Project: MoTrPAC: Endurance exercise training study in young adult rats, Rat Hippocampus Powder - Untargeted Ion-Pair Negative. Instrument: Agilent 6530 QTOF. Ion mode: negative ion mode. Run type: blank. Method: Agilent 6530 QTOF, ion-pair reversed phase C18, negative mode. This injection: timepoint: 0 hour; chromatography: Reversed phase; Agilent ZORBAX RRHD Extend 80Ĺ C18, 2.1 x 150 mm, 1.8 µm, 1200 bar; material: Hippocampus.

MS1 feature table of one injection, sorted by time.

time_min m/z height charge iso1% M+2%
14.34 1045.004 1.5e3 - - -
14.34 998.998 1.3e3 - - -
14.34 963.994 1.2e3 1 92 -
14.34 971.007 1.2e3 - - -
14.34 934.001 1.2e3 1 80 -
14.34 556.964 1.1e3 - - -
14.34 516.951 1.1e3 - - -
14.34 405.290 1.0e3 - - -
14.34 924.014 1.0e3 - - -
14.34 872.022 8.2e2 - - -
14.34 908.994 8.0e2 1 91 -
14.34 638.967 6.5e2 - - -
14.36 1162.014 2.0e3 - - -
14.36 1054.019 2.0e3 - - -
14.36 1172.032 1.9e3 - - -
14.36 1118.023 1.9e3 - - -
14.36 1188.030 1.9e3 - - -
14.36 1114.033 1.8e3 - - -
14.36 1046.012 1.8e3 1 92 105
14.36 1082.017 1.8e3 - - -
14.36 1100.016 1.8e3 - - -
14.36 1036.018 1.7e3 - - -
14.36 1158.031 1.7e3 - - -
14.36 1008.013 1.6e3 - - -
14.36 1093.004 1.5e3 - - -
14.36 1018.007 1.5e3 - - -
14.36 1035.004 1.5e3 - - -
14.36 553.989 1.4e3 - - -
14.36 958.012 1.3e3 - - -
14.36 942.009 1.2e3 - - -
14.36 595.978 1.2e3 - - -
14.36 952.012 1.1e3 - - -
14.36 978.996 1.1e3 - - -
14.36 546.248 1.1e3 - - -
14.36 911.998 1.1e3 - - -
14.36 642.276 1.0e3 - - -
14.36 513.977 9.9e2 - - -
14.36 895.999 9.4e2 - - -
14.36 904.012 8.8e2 - - -
14.36 915.999 7.3e2 - - -
14.36 929.024 7.0e2 - - -
14.38 896.996 1.1e3 1 66 -
14.38 915.024 8.7e2 - - -
14.38 898.015 8.2e2 - - -
14.39 498.280 1.9e3 - - -
14.39 1056.018 1.9e3 - - -
14.39 1070.022 1.9e3 - - -
14.39 975.996 1.9e3 - - -
14.39 390.300 1.8e3 - - -
14.39 1048.032 1.8e3 - - -
14.39 1078.997 1.5e3 - - -
14.39 1102.031 1.5e3 - - -
14.39 1030.001 1.5e3 1 81 -
14.39 556.267 1.4e3 - - -
14.39 932.003 1.1e3 1 64 -
14.39 481.288 1.1e3 - - -
14.39 143.987 1.1e3 - - -
14.39 967.008 1.1e3 - - -
14.39 808.995 1.1e3 - - -
14.39 926.002 9.7e2 - - -
14.39 399.310 9.0e2 - - -
14.39 888.009 8.0e2 - - -
14.39 783.060 7.9e2 - - -
14.39 584.324 6.8e2 - - -
14.41 1088.014 2.0e3 - - -
14.41 1134.014 1.9e3 - - -
14.41 1024.014 1.7e3 1 72 -
14.41 1091.000 1.7e3 - - -
14.41 1096.994 1.6e3 - - -
14.41 1014.995 1.6e3 - - -
14.41 988.010 1.5e3 - - -
14.41 1056.995 1.3e3 - - -
14.41 407.251 1.3e3 - - -
14.41 920.003 1.2e3 1 70 -
14.41 930.005 1.1e3 - - -
14.41 555.329 1.1e3 - - -
14.41 1188.163 8.9e2 - - -
14.41 961.005 8.2e2 - - -
14.41 635.994 7.4e2 - - -
14.41 552.311 7.2e2 - - -
14.43 1010.011 1.9e3 1 57 71
14.43 469.015 1.7e3 - - -
14.43 702.252 1.6e3 - - -
14.43 1006.008 1.6e3 - - -
14.43 972.002 1.5e3 - - -
14.43 985.002 1.5e3 - - -
14.43 387.015 1.5e3 - - -
14.43 1042.148 1.5e3 - - -
14.43 1117.017 1.4e3 - - -
14.43 440.146 1.4e3 - - -
14.43 910.986 1.3e3 - - -
14.43 1127.114 1.1e3 - - -
14.43 477.939 9.6e2 - - -
14.43 1009.019 9.4e2 - - -
14.43 486.259 7.6e2 - - -
14.44 1098.019 1.9e3 - - -
14.44 1086.021 1.8e3 - - -
14.44 1130.020 1.8e3 - - -
14.44 1062.999 1.7e3 - - -
14.44 982.010 1.6e3 - - -
14.44 1106.015 1.6e3 - - -
14.44 1095.017 1.5e3 - - -
14.44 1097.015 1.5e3 - - -
14.44 990.024 1.3e3 - - -
14.44 956.997 1.0e3 - - -
14.44 1000.990 1.0e3 - - -
14.44 407.256 1.0e3 - - -
14.44 936.989 1.0e3 - - -
14.44 1103.196 9.6e2 - - -
14.44 1127.133 9.5e2 - - -
14.44 899.985 7.3e2 - - -
14.46 872.200 1.9e3 - - -
14.46 1042.013 1.9e3 - - -
14.46 1178.016 1.8e3 - - -
14.46 493.319 1.7e3 - - -
14.46 1160.004 1.7e3 - - -
14.46 787.226 1.7e3 - - -
14.46 560.263 1.2e3 - - -
14.46 727.569 1.2e3 - - -
14.46 595.291 9.9e2 - - -
14.46 889.997 7.6e2 - - -
14.48 1182.038 2.0e3 - - -
14.48 1064.019 2.0e3 - - -
14.48 1138.014 2.0e3 - - -
14.48 892.984 1.8e3 1 61 -
14.48 1058.019 1.8e3 - - -
14.48 1044.019 1.7e3 - - -
14.48 1016.015 1.6e3 1 62 -
14.48 1195.022 1.5e3 - - -
14.48 1157.014 1.5e3 - - -
14.48 554.283 1.4e3 - - -
14.48 976.007 1.4e3 - - -
14.48 1125.027 1.4e3 - - -
14.48 1177.030 1.3e3 - - -
14.48 1091.016 1.3e3 - - -
14.48 1015.015 1.2e3 - - -
14.48 551.302 1.1e3 - - -
14.48 907.996 1.1e3 - - -
14.48 1061.020 1.1e3 - - -
14.48 918.006 9.2e2 - - -
14.48 583.318 9.2e2 - - -
14.48 879.994 8.8e2 - - -
14.48 938.009 7.9e2 - - -
14.48 929.003 7.7e2 - - -
14.49 1066.016 1.9e3 - - -
14.49 1080.022 1.6e3 - - -
14.49 1196.040 1.6e3 - - -
14.49 472.328 1.4e3 - - -
14.49 553.995 1.3e3 - - -
14.49 914.006 1.1e3 - - -
14.49 926.989 9.3e2 - - -
14.51 1190.027 2.0e3 - - -
14.51 1192.026 1.8e3 - - -
14.51 986.008 1.6e3 - - -
14.51 1030.018 1.5e3 - - -
14.51 996.008 1.4e3 - - -
14.51 542.302 1.4e3 - - -
14.51 994.998 1.1e3 - - -
14.51 936.006 9.5e2 - - -
14.51 869.032 9.1e2 - - -
14.53 485.266 1.8e3 - - -
14.53 1134.026 1.8e3 - - -
14.53 1022.019 1.7e3 - - -
14.53 1004.013 1.6e3 - - -
14.53 557.312 1.5e3 - - -
14.53 1078.014 1.3e3 - - -
14.53 481.293 1.1e3 - - -
14.53 1119.034 1.1e3 - - -
14.53 545.271 1.1e3 - - -
14.53 728.576 1.1e3 - - -
14.53 946.985 9.6e2 - - -
14.53 959.014 7.4e2 - - -
14.54 1158.040 1.9e3 - - -
14.54 1026.020 1.7e3 - - -
14.54 1184.047 1.6e3 - - -
14.54 1141.029 1.5e3 1 114 -
14.54 1085.028 1.4e3 - - -
14.54 1050.034 1.4e3 - - -
14.54 1146.919 1.2e3 - - -
14.54 950.018 1.1e3 - - -
14.54 1087.033 1.1e3 - - -
14.54 528.472 9.9e2 - - -
14.54 63.993 9.5e2 - - -
14.56 1098.033 1.9e3 - - -
14.56 1170.046 1.8e3 - - -
14.56 1052.031 1.8e3 1 56 86
14.56 1156.034 1.7e3 - - -
14.56 1122.043 1.7e3 - - -
14.56 309.173 1.7e3 - - -
14.56 390.313 1.6e3 - - -
14.56 1066.034 1.6e3 - - -
14.56 1130.044 1.6e3 - - -
14.56 1172.048 1.6e3 - - -
14.56 1192.045 1.5e3 - - -
14.56 1154.049 1.5e3 - - -
14.56 512.308 1.5e3 - - -
14.56 994.021 1.4e3 - - -
14.56 1056.025 1.3e3 1 63 -
14.56 1020.021 1.3e3 - - -
14.56 1014.027 1.3e3 - - -
14.56 1062.027 1.3e3 - - -
14.56 542.314 1.3e3 - - -
14.56 976.026 1.2e3 - - -
14.56 1163.036 1.2e3 - - -
14.56 916.024 1.1e3 - - -
14.56 1037.037 1.0e3 - - -
14.56 962.030 9.5e2 - - -
14.56 946.031 9.3e2 - - -
14.56 960.029 9.1e2 - - -
14.56 1083.022 9.0e2 - - -
14.56 930.024 8.9e2 - - -
14.56 910.016 8.6e2 - - -
14.56 900.015 8.4e2 - - -
14.56 1009.036 8.2e2 - - -
14.56 928.021 7.5e2 - - -
14.58 1124.025 1.7e3 - - -
14.58 822.598 1.2e3 - - -
14.58 874.002 8.9e2 - - -
14.58 667.606 8.4e2 - - -
14.59 1194.060 1.9e3 - - -
14.59 1024.029 1.9e3 - - -
14.59 1134.043 1.5e3 - - -
14.59 1006.032 1.3e3 - - -
14.59 481.303 1.1e3 - - -
14.59 1159.036 1.1e3 - - -
14.59 921.015 8.7e2 1 87 -
14.59 1160.162 8.3e2 - - -
14.61 1180.045 1.5e3 - - -
14.61 1163.013 1.1e3 - - -
14.61 956.007 1.0e3 - - -
14.61 1151.025 9.7e2 - - -
14.61 1051.006 9.1e2 - - -
14.63 1112.040 1.8e3 - - -
14.63 737.059 1.8e3 1 69 -
14.63 319.229 1.7e3 - - -
14.63 1046.036 1.2e3 - - -
14.63 1135.027 1.1e3 - - -
14.63 1117.032 1.0e3 - - -
14.63 970.032 9.7e2 - - -
14.64 1126.040 1.6e3 - - -
14.64 132.924 1.5e3 - - -
14.64 1088.038 1.5e3 - - -
14.64 1096.032 1.4e3 - - -
14.64 992.997 1.3e3 - - -
14.64 844.946 1.2e3 - - -
14.64 602.335 1.1e3 - - -
14.64 607.379 1.1e3 - - -
14.64 972.022 8.9e2 - - -
14.64 1089.011 8.1e2 - - -
14.66 1170.025 1.9e3 - - -
14.66 1166.038 1.7e3 1 60 -
14.66 992.008 1.7e3 - - -
14.66 353.202 1.7e3 - - -
14.66 948.022 1.4e3 - - -
14.66 560.152 1.4e3 - - -
14.66 1144.042 1.4e3 - - -
14.66 1124.038 1.3e3 - - -
14.66 1064.036 1.2e3 - - -
14.66 979.483 1.0e3 - - -
14.66 1193.044 1.0e3 - - -
14.66 1073.009 9.9e2 - - -
14.66 1173.050 9.8e2 - - -
14.66 298.156 9.5e2 - - -
14.66 1011.022 9.3e2 - - -
14.66 642.157 7.8e2 - - -
14.66 1121.057 7.3e2 - - -
14.67 557.178 1.6e3 - - -
14.67 1186.043 1.5e3 - - -
14.67 374.162 1.1e3 - - -
14.67 472.338 1.0e3 - - -
14.67 1107.024 1.0e3 - - -
14.67 645.129 9.7e2 - - -
14.67 1064.460 9.3e2 - - -
14.67 648.105 8.7e2 - - -
14.67 601.425 8.4e2 - - -
14.67 963.002 8.4e2 - - -
14.67 1117.242 8.3e2 - - -
14.67 1121.334 7.7e2 - - -
14.67 960.016 7.4e2 - - -
14.69 1194.036 1.5e3 - - -
14.69 1198.041 1.5e3 - - -
14.69 1078.030 1.5e3 - - -
14.69 563.127 1.1e3 - - -
14.69 1054.022 1.0e3 - - -
14.69 938.015 9.6e2 - - -
14.69 958.020 9.4e2 - - -
14.69 1139.037 8.7e2 - - -
14.69 1025.018 8.6e2 - - -
14.69 1017.022 7.6e2 - - -
14.69 505.351 6.1e2 - - -
14.71 545.283 1.6e3 - - -
14.71 1066.019 1.1e3 - - -
14.71 552.362 8.0e2 - - -
14.71 600.339 7.1e2 - - -
14.71 979.026 6.8e2 - - -
14.72 632.280 1.7e3 - - -
14.72 727.642 1.7e3 - - -
14.72 397.225 1.5e3 - - -
14.72 1086.018 1.0e3 - - -
14.72 1141.026 9.0e2 - - -
14.72 1029.034 8.6e2 - - -
14.72 1105.024 7.1e2 - - -
14.72 1032.262 6.4e2 - - -
14.74 1088.026 1.5e3 - - -
14.74 1166.030 1.2e3 - - -
14.74 571.335 1.2e3 - - -
14.74 1174.026 1.2e3 - - -
14.74 441.253 1.2e3 - - -
14.74 1154.028 1.2e3 - - -
14.74 584.346 1.0e3 - - -
14.74 1063.017 9.8e2 - - -
14.74 490.370 9.4e2 - - -
14.74 1030.018 8.1e2 - - -
14.74 954.034 7.5e2 - - -
14.76 1140.038 1.5e3 - - -
14.76 982.022 1.1e3 - - -
14.76 1114.024 1.1e3 - - -
14.76 305.024 7.6e2 - - -
14.76 633.036 7.1e2 - - -
14.77 568.268 1.7e3 - - -
14.77 475.329 1.7e3 - - -
14.77 637.359 1.3e3 - - -
14.77 579.304 1.3e3 - - -
14.77 999.251 1.1e3 - - -
14.77 728.646 1.0e3 - - -
14.77 894.946 9.5e2 - - -
14.77 883.617 8.3e2 - - -
14.77 995.999 8.2e2 - - -
14.77 587.373 7.8e2 - - -
14.77 683.946 7.5e2 - - -
14.77 604.246 6.8e2 - - -
14.77 516.966 6.7e2 - - -
14.79 595.289 1.9e3 - - -
14.79 829.295 1.5e3 - - -
14.79 558.301 1.4e3 - - -
14.79 568.312 1.3e3 - - -
14.79 328.194 1.0e3 - - -
14.79 477.952 1.0e3 - - -
14.79 1128.027 1.0e3 - - -
14.79 914.272 9.3e2 - - -
14.79 1126.015 8.1e2 - - -
14.79 1139.013 7.9e2 - - -
14.79 936.002 6.9e2 - - -
14.79 1000.011 6.2e2 - - -
14.81 542.305 1.3e3 - - -
14.81 659.343 1.2e3 - - -
14.81 869.564 1.1e3 - - -
14.81 919.018 1.0e3 - - -
14.81 568.347 9.3e2 - - -
14.81 1050.015 8.5e2 - - -
14.81 1078.007 7.9e2 - - -
14.81 1014.013 7.4e2 - - -
14.82 112.985 1.9e3 - - -
14.82 652.380 1.6e3 1 42 -
14.82 498.311 1.1e3 - - -
14.82 565.333 1.1e3 - - -
14.82 1084.230 9.3e2 - - -
14.82 1008.020 8.5e2 - - -
14.82 838.569 7.1e2 - - -
14.84 551.033 1.3e3 - - -
14.84 852.585 1.1e3 - - -
14.84 1181.017 1.0e3 - - -
14.84 1058.014 9.4e2 - - -
14.84 388.180 8.6e2 - - -
14.84 1128.339 7.9e2 - - -
14.84 1093.019 7.2e2 - - -
14.84 677.998 6.8e2 - - -
14.84 820.259 6.8e2 - - -
14.84 978.004 6.4e2 - - -
14.86 836.052 1.9e3 1 42 -
14.86 495.298 1.7e3 - - -
14.86 489.191 1.6e3 - - -
14.86 653.300 1.5e3 - - -
14.86 646.321 1.1e3 - - -
14.86 497.140 9.9e2 - - -
14.86 1168.009 9.6e2 1 79 -
14.86 577.142 9.0e2 - - -
14.86 571.193 8.7e2 - - -
14.86 805.631 8.6e2 - - -
14.86 807.015 7.8e2 - - -
14.86 807.624 7.5e2 - - -
14.86 1102.024 6.6e2 - - -
14.87 810.240 1.3e3 - - -
14.87 818.501 1.1e3 - - -
14.87 744.318 1.0e3 - - -
14.87 1196.023 8.8e2 - - -
14.87 415.353 7.9e2 - - -
14.87 636.010 7.4e2 - - -
14.87 1110.012 6.3e2 - - -
14.89 844.518 1.4e3 - - -
14.89 574.169 1.4e3 - - -
14.89 640.285 1.2e3 - - -
14.89 633.280 1.1e3 - - -
14.89 392.973 1.0e3 - - -
14.89 1148.020 8.0e2 - - -
14.89 1169.209 7.4e2 - - -
14.91 1183.220 1.6e3 1 55 -
14.91 408.190 1.5e3 - - -
14.91 542.302 1.3e3 - - -
14.91 621.393 9.8e2 - - -
